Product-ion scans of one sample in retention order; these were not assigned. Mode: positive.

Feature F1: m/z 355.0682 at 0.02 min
vs (above 50% of base peak) | 91.057, 285.009, 355.069
s (15-50%) | 268.978, 286.988, 303.020
m (4-15%) | 73.047, 109.068, 114.073, 305.001
w (below 4%) | 93.037, 196.960

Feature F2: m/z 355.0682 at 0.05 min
vs (above 50% of base peak) | 91.057, 285.009, 303.019, 355.069
s (15-50%) | 268.977, 286.988
m (4-15%) | 109.068, 114.073, 304.999
w (below 4%) | 73.047

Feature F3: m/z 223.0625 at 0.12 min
vs (above 50% of base peak) | 223.062
s (15-50%) | 149.023
m (4-15%) | 84.965, 135.080, 137.095, 149.095, 153.090, 163.075, 163.111, 165.090, 177.055, 177.090, 177.127, 195.101, 195.117, 205.086, 205.122, 207.032
w (below 4%) | 116.029, 116.137, 131.110, 139.075, 201.236

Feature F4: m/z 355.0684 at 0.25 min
vs (above 50% of base peak) | 91.057, 285.009, 355.068
s (15-50%) | 268.977, 286.988, 303.019
m (4-15%) | 73.046, 109.067, 114.073, 304.998
w (below 4%) | 93.036, 307.241

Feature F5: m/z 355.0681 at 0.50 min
vs (above 50% of base peak) | 91.057, 285.009, 355.069
s (15-50%) | 268.977, 286.988, 303.019
m (4-15%) | 73.046, 109.068, 114.073, 304.999

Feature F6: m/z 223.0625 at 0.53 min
vs (above 50% of base peak) | 223.062
s (15-50%) | 149.023, 205.121
m (4-15%) | 139.075, 149.059, 163.075, 163.112, 177.127, 177.162, 181.086, 205.085, 205.159, 207.033
w (below 4%) | 92.079, 214.226

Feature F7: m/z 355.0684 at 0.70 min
vs (above 50% of base peak) | 91.057, 285.009, 355.069
s (15-50%) | 268.978, 286.988, 303.019
m (4-15%) | 73.047, 109.068, 114.073, 304.998
w (below 4%) | 93.036, 266.999, 339.039

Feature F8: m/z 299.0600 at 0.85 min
vs (above 50% of base peak) | 71.085, 97.101, 103.075, 152.908, 261.988
s (15-50%) | 56.062, 67.082, 76.048, 77.097, 82.890, 224.276, 233.225

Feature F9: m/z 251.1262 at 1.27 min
vs (above 50% of base peak) | 251.124
s (15-50%) | 191.106, 205.122, 233.117, 233.153
m (4-15%) | 59.049, 121.101, 123.080, 135.080, 137.059, 145.102, 147.116, 149.023, 149.096, 151.075, 159.117, 163.075, 163.112, 165.091, 167.070, 173.096, 177.090, 177.127, 187.111, 191.070, 191.142, 193.049, 193.084, 195.102, 205.085, 205.158, 209.117, 215.106, 215.143, 223.133, 233.081

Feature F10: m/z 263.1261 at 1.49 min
vs (above 50% of base peak) | 263.125
s (15-50%) | 175.111, 203.106, 217.121, 245.116, 245.153
m (4-15%) | 133.101, 147.080, 149.023, 149.096, 151.075, 157.101, 159.116, 161.096, 163.112, 171.117, 175.076, 177.090, 179.070, 189.090, 189.127, 199.111, 201.127, 203.070, 203.143, 205.085, 207.101, 217.086, 217.158, 219.138, 221.117, 221.154, 227.105, 227.143, 235.130, 245.080

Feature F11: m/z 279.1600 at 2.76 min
vs (above 50% of base peak) | 149.023, 279.158
s (15-50%) | 80.947, 219.100, 233.152, 237.906, 261.147, 273.881
m (4-15%) | 123.081, 130.034, 147.116, 151.075, 155.084, 161.096, 163.074, 163.111, 175.111, 177.090, 191.105, 191.143, 201.090, 205.085, 205.121, 207.971, 215.105, 219.137, 221.115, 233.115, 237.110, 243.101, 243.137, 245.889, 250.886, 255.875, 255.918, 261.111

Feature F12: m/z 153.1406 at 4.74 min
vs (above 50% of base peak) | 153.138
w (below 4%) | 107.049, 107.085, 111.043, 111.080, 125.059, 125.096, 135.043, 135.080

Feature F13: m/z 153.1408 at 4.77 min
vs (above 50% of base peak) | 153.138
w (below 4%) | 107.085, 109.064, 111.044, 111.080, 125.059, 125.095, 135.044, 135.080

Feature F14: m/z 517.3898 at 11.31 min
vs (above 50% of base peak) | 229.001, 247.011
s (15-50%) | 213.006, 214.985, 230.980, 232.995, 239.057, 248.990, 255.053, 257.032, 517.389
m (4-15%) | 197.011, 198.990, 217.001, 225.042, 231.016, 241.039, 252.017, 275.041
w (below 4%) | 53.013, 66.957, 90.899, 94.911, 122.986, 151.974, 158.837, 160.198, 259.047, 267.089, 296.070, 388.160, 448.180, 510.754

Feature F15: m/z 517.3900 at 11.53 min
vs (above 50% of base peak) | 229.001, 247.011
s (15-50%) | 197.011, 213.005, 214.985, 225.043, 232.995, 239.058, 241.037, 248.990, 255.053, 257.032, 275.042, 517.391
m (4-15%) | 198.992, 217.002, 230.980, 231.018, 252.016, 259.049, 265.113, 273.065, 283.086
w (below 4%) | 99.917, 147.832, 203.199, 210.992, 212.178, 238.004, 258.076, 264.055, 270.027, 318.826, 322.097, 323.114, 440.273

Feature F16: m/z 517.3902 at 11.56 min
vs (above 50% of base peak) | 229.000, 247.011
s (15-50%) | 213.005, 214.986, 225.042, 232.996, 241.037, 248.990, 255.052, 257.032, 275.042, 517.390
m (4-15%) | 197.011, 198.992, 230.980, 231.018, 239.058, 252.017
w (below 4%) | 51.910, 54.906, 90.968, 106.131, 138.886, 191.067, 209.915, 242.076, 245.205, 267.088, 323.927, 406.246, 419.435, 421.207, 479.180

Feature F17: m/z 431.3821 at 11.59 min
vs (above 50% of base peak) | 81.070, 95.085, 361.025
s (15-50%) | 58.931, 125.870, 126.118, 142.066, 178.094, 258.081, 319.729, 344.780, 402.883

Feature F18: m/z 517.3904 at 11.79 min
vs (above 50% of base peak) | 229.001, 247.011
s (15-50%) | 213.006, 214.985, 225.043, 232.996, 239.058, 241.037, 248.991, 255.052, 257.032, 275.042, 517.390
m (4-15%) | 197.011, 198.991, 230.981, 231.017, 252.019, 259.047, 273.064
w (below 4%) | 158.108, 217.001, 265.111, 267.090, 283.084

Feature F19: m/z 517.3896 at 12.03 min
vs (above 50% of base peak) | 229.000, 247.011
s (15-50%) | 197.011, 213.006, 214.985, 225.042, 232.995, 239.057, 241.037, 248.991, 255.052, 257.032, 275.042, 517.390
m (4-15%) | 198.989, 230.981, 231.016, 252.016, 259.048, 273.064, 283.084
w (below 4%) | 210.990, 217.001, 265.110, 267.089, 270.028, 280.047, 435.276

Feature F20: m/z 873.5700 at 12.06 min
vs (above 50% of base peak) | 534.256, 535.259, 593.271, 594.275, 595.279
s (15-50%) | 533.253
m (4-15%) | 153.090, 583.207, 592.263, 695.245, 817.767, 873.575
w (below 4%) | 114.092, 149.122, 173.074, 200.761, 222.037, 242.127, 251.719, 377.113, 465.953, 509.446, 643.955, 799.736

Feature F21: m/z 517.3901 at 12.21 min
vs (above 50% of base peak) | 229.001, 247.011
s (15-50%) | 213.006, 214.985, 225.042, 232.995, 239.058, 241.037, 248.991, 255.053, 257.032, 275.043, 517.390
m (4-15%) | 197.011, 198.990, 230.980, 231.016, 252.018, 259.048
w (below 4%) | 217.001, 265.110, 267.090, 273.063, 283.085

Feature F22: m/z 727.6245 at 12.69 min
vs (above 50% of base peak) | 229.001, 247.011
s (15-50%) | 197.011, 213.007, 214.985, 230.980, 232.995, 248.989, 255.054, 257.033, 727.624
m (4-15%) | 67.064, 86.076, 92.087, 93.013, 98.935, 99.871, 119.156, 145.016, 158.190, 225.043, 231.016, 239.057, 241.038, 252.017, 253.228, 257.129, 257.935, 393.814, 415.031, 427.940, 477.312, 652.831, 690.654, 712.726

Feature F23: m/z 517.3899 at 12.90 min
vs (above 50% of base peak) | 229.001, 247.011
s (15-50%) | 213.006, 214.986, 225.043, 232.995, 239.058, 241.037, 248.991, 255.053, 257.032, 275.043, 517.389
m (4-15%) | 197.011, 230.980, 231.017, 259.047, 267.089
w (below 4%) | 198.990, 252.015, 265.108, 273.063, 280.046, 283.084, 370.682

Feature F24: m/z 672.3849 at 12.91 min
vs (above 50% of base peak) | 142.938, 552.437
s (15-50%) | 285.218, 672.387
m (4-15%) | 160.949
w (below 4%) | 99.034, 139.009, 142.044, 144.869, 211.020, 235.845, 262.942, 283.078, 374.269, 402.008, 625.105, 634.184, 634.818

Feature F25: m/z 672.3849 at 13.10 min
vs (above 50% of base peak) | 142.938, 552.437
s (15-50%) | 285.218, 672.387
m (4-15%) | 160.949
w (below 4%) | 157.069, 183.966, 269.056

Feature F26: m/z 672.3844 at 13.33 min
vs (above 50% of base peak) | 142.938, 552.437
s (15-50%) | 285.218, 672.385
m (4-15%) | 160.949, 209.262, 610.290
w (below 4%) | 52.927, 57.974, 74.071, 174.140, 177.952, 224.216, 503.022, 562.228

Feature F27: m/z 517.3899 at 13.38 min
vs (above 50% of base peak) | 229.001, 247.012
s (15-50%) | 197.011, 213.005, 214.985, 225.043, 230.980, 232.996, 239.058, 241.038, 248.991, 255.053, 257.032, 275.042, 517.390
m (4-15%) | 198.990, 231.016, 252.017, 267.088, 283.083
w (below 4%) | 79.104, 80.102, 127.885, 146.898, 161.085, 168.929, 197.233, 215.251, 217.000, 275.815, 278.994, 337.894, 459.291, 473.818, 483.391, 485.899

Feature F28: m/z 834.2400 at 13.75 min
vs (above 50% of base peak) | 167.055, 239.094, 299.061, 355.068, 357.067, 359.027
s (15-50%) | 91.057, 225.042, 240.095, 241.091, 285.008, 300.061, 301.059, 356.070, 360.028, 361.025, 373.078, 417.034
m (4-15%) | 149.044, 168.055, 169.052, 221.083, 226.042, 227.039, 268.979, 286.986, 303.020, 344.974, 345.975, 346.972, 374.080, 375.078, 415.035, 416.036, 418.992, 420.990

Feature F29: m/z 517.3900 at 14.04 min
vs (above 50% of base peak) | 229.001, 247.011
s (15-50%) | 213.006, 214.985, 230.981, 232.996, 239.059, 241.036, 248.990, 255.052, 257.032, 275.042, 517.389
m (4-15%) | 197.011, 198.990, 225.043, 231.016, 252.017, 259.048, 267.089, 433.335
w (below 4%) | 103.003, 116.072, 138.925, 185.032, 213.157, 263.764, 270.118, 290.272, 292.014, 331.151, 339.162, 381.886, 389.371, 456.716, 467.526

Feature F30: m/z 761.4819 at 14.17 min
vs (above 50% of base peak) | 761.482
s (15-50%) | 325.234, 535.425
m (4-15%) | 190.939, 209.788, 248.305, 259.220, 300.215, 421.410, 499.207, 724.112, 729.073

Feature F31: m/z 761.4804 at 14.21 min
vs (above 50% of base peak) | 761.480
s (15-50%) | 535.429
m (4-15%) | 50.948, 74.945, 129.958, 168.877, 182.176, 202.027, 211.872, 220.213, 293.973, 325.236, 360.868, 407.869, 519.617, 634.135, 651.142

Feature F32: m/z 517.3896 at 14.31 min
vs (above 50% of base peak) | 229.001, 247.011
s (15-50%) | 197.011, 213.006, 214.985, 225.043, 232.995, 239.058, 241.038, 248.991, 255.053, 257.032, 275.042, 517.389
m (4-15%) | 198.990, 230.981, 231.016, 252.017, 259.046, 273.064
w (below 4%) | 50.044, 71.938, 77.880, 80.948, 142.107, 143.835, 148.021, 226.103, 228.980, 288.822, 424.735, 482.144

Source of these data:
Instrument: LTQ Orbitrap Elite
Run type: blank
Dataset: IIN - SeaScape2019 Bloom1+2 Bulk Water Community Metabolome (DOM)
MassIVE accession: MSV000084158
